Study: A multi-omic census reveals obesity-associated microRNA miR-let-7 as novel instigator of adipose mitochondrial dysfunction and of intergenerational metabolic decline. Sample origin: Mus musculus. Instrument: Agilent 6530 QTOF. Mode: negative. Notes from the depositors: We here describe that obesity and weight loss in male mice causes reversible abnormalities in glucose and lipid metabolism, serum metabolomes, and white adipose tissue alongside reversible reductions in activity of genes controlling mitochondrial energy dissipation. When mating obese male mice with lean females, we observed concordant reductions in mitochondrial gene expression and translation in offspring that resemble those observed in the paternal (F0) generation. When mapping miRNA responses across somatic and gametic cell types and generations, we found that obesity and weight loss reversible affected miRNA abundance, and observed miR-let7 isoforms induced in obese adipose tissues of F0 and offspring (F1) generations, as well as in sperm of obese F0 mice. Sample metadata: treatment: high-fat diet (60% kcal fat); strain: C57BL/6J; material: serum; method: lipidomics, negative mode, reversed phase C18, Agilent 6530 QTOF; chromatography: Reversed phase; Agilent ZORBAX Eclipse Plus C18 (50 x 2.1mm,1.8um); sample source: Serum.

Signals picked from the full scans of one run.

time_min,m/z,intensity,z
11.43,299.145,1.5e3,-
11.44,274.964,1.3e3,-
11.44,182.994,1.2e3,-
11.45,101.001,2.1e3,-
11.45,958.972,1.6e3,-
11.46,447.032,2.5e3,-
11.46,489.287,1.4e3,-
11.46,611.015,1.4e3,-
11.47,288.022,2.3e3,-
11.47,531.012,1.4e3,-
11.47,269.250,1.3e3,-
11.47,635.033,1.2e3,-
11.47,374.026,1.1e3,-
11.47,261.140,1.1e3,-
11.48,560.994,1.6e3,-
11.48,363.252,1.2e3,-
11.48,1018.987,1.1e3,-
11.50,403.120,1.6e3,-
11.50,745.017,1.4e3,-
11.51,225.027,1.9e3,-
11.51,581.037,1.7e3,-
11.51,528.983,1.6e3,-
11.51,961.038,1.6e3,-
11.51,865.024,1.4e3,-
11.51,422.997,1.3e3,-
11.51,827.007,1.2e3,-
11.51,693.007,1.1e3,-
11.51,352.218,1.2e3,-
11.51,469.283,1.2e3,-
11.52,288.017,2.6e3,-
11.52,225.998,1.5e3,-
11.52,198.043,1.2e3,-
11.53,401.135,1.2e3,-
11.53,160.061,1.2e3,-
11.54,389.290,1.8e3,-
11.54,337.235,1.7e3,-
11.54,139.009,1.3e3,-
11.54,179.064,1.3e3,-
11.54,182.990,1.3e3,-
11.54,271.091,1.2e3,-
11.54,202.033,1.1e3,-
11.55,478.991,1.6e3,-
11.55,181.073,1.4e3,-
11.55,138.022,1.2e3,-
11.55,142.120,1.2e3,-
11.55,146.972,1.1e3,-
11.55,769.004,1.1e3,-
11.56,269.247,1.2e3,-
11.56,377.096,1.1e3,-
11.56,467.006,1.1e3,-
11.56,560.994,1.6e3,-
11.56,650.991,1.2e3,-
11.56,219.007,1.2e3,-
11.56,663.020,1.2e3,-
11.57,239.000,1.6e3,-
11.57,1037.015,1.5e3,-
11.57,961.047,1.5e3,-
11.57,299.147,1.5e3,-
11.57,423.134,1.5e3,-
11.57,169.065,1.5e3,-
11.57,807.002,1.3e3,-
11.57,814.992,1.1e3,-
11.58,341.112,2.3e3,-
11.58,203.032,1.9e3,-
11.58,308.003,1.4e3,-
11.58,397.228,1.2e3,-
11.59,909.000,1.1e3,-
11.60,422.133,3.0e3,-
11.60,489.290,1.4e3,-
11.60,271.088,1.2e3,-
11.60,383.016,1.2e3,-
11.60,373.204,1.1e3,-
11.61,400.145,2.2e3,-
11.61,605.004,2.0e3,-
11.61,421.158,1.9e3,-
11.61,219.011,1.5e3,-
11.61,629.021,1.3e3,-
11.61,283.035,3.5e3,-
11.61,365.032,2.9e3,-
11.61,447.025,2.4e3,-
11.61,471.032,1.6e3,-
11.61,1030.999,1.2e3,-
11.62,159.080,2.4e3,-
11.62,130.947,1.2e3,-
11.62,156.029,1.1e3,-
11.63,403.126,1.1e3,-
11.64,253.035,2.0e3,-
11.64,297.089,1.5e3,-
11.64,195.083,1.3e3,-
11.64,381.165,1.2e3,-
11.65,307.030,2.1e3,-
11.65,308.004,1.2e3,-
11.66,663.025,1.5e3,-
11.66,965.995,1.3e3,-
11.66,303.003,1.3e3,-
11.66,469.205,2.0e3,-
11.66,240.102,1.8e3,-
11.67,551.216,1.4e3,-
11.68,288.016,2.5e3,-
11.68,783.031,1.7e3,-
11.68,469.276,1.1e3,-
11.69,101.001,2.4e3,-
11.69,441.001,2.2e3,-
11.69,1080.979,1.1e3,-
11.69,827.014,1.1e3,-
11.70,447.020,2.4e3,-
11.70,301.011,1.7e3,-
11.70,219.006,1.4e3,-
11.71,221.002,1.8e3,-
11.71,529.014,1.6e3,-
11.71,839.027,1.3e3,-
11.71,225.025,2.0e3,-
11.71,528.984,1.5e3,-
11.71,261.138,1.2e3,-
11.72,401.137,1.3e3,-
11.72,396.988,1.2e3,-
11.73,155.008,3.1e3,-
11.73,581.040,1.6e3,-
11.73,724.998,1.6e3,-
11.73,151.001,1.3e3,-
11.73,717.030,1.3e3,-
11.73,142.120,1.2e3,-
11.74,311.168,1.5e3,-
11.75,288.019,2.8e3,-
11.75,531.007,1.9e3,-
11.75,308.000,1.6e3,-
11.75,704.009,1.1e3,1
11.76,155.003,3.0e3,-
11.76,217.123,2.2e3,-
11.76,297.246,1.1e3,-
11.76,889.005,1.1e3,-
11.77,447.027,2.6e3,-
11.77,101.002,2.5e3,-
11.77,197.965,1.4e3,-
11.77,373.199,1.2e3,-
11.77,908.991,1.1e3,-
11.78,359.001,2.0e3,-
11.78,182.995,1.2e3,-
11.79,297.087,1.4e3,-
11.79,202.032,1.2e3,-
11.80,113.074,2.9e3,-
11.80,376.102,1.9e3,-
11.80,471.035,1.5e3,-
11.80,271.090,1.4e3,-
11.80,282.978,1.8e3,-
11.80,581.031,1.7e3,-
11.81,611.019,1.5e3,-
11.82,529.014,1.7e3,-
11.82,383.012,1.1e3,-
11.83,297.084,1.3e3,-
11.83,990.994,1.2e3,-
11.84,240.099,2.1e3,-
11.84,269.247,1.2e3,-
11.84,182.990,1.1e3,-
11.84,219.012,1.1e3,-
11.85,225.025,1.9e3,-
11.85,219.008,1.3e3,-
11.85,155.030,1.9e3,-
11.85,203.033,1.7e3,-
11.85,793.010,1.2e3,-
11.85,633.231,1.2e3,-
11.85,711.020,1.2e3,-
11.85,464.141,1.2e3,-
11.86,159.080,2.3e3,-
11.86,611.006,1.5e3,-
11.86,693.010,1.3e3,-
11.87,375.181,1.4e3,-
11.87,169.066,1.1e3,-
11.88,171.101,1.2e3,-
11.89,155.008,2.7e3,-
11.90,438.970,2.2e3,-
11.90,240.981,2.0e3,-
11.90,299.147,1.3e3,-
11.90,382.134,1.1e3,-
11.91,383.017,1.2e3,-
11.92,531.003,1.8e3,-
11.92,282.978,1.8e3,-
11.93,622.005,1.1e3,-
11.95,239.001,1.5e3,-
11.95,611.012,1.4e3,-
11.95,142.120,1.3e3,-
11.95,241.095,1.2e3,-
11.95,947.012,1.1e3,-
11.96,499.038,1.9e3,-
11.96,937.001,1.1e3,-
11.96,538.028,1.1e3,-
11.96,921.022,1.1e3,-
11.97,353.205,1.4e3,-
11.98,783.024,1.9e3,-
11.98,225.998,1.8e3,-
11.98,403.118,1.1e3,-
11.99,288.016,3.0e3,-
11.99,447.030,2.8e3,-
11.99,421.155,1.3e3,-
12.00,283.035,3.3e3,-
12.00,179.062,1.4e3,-
12.00,274.968,1.1e3,-
12.00,225.026,1.9e3,-
12.00,551.221,1.5e3,-
12.00,171.137,1.1e3,-
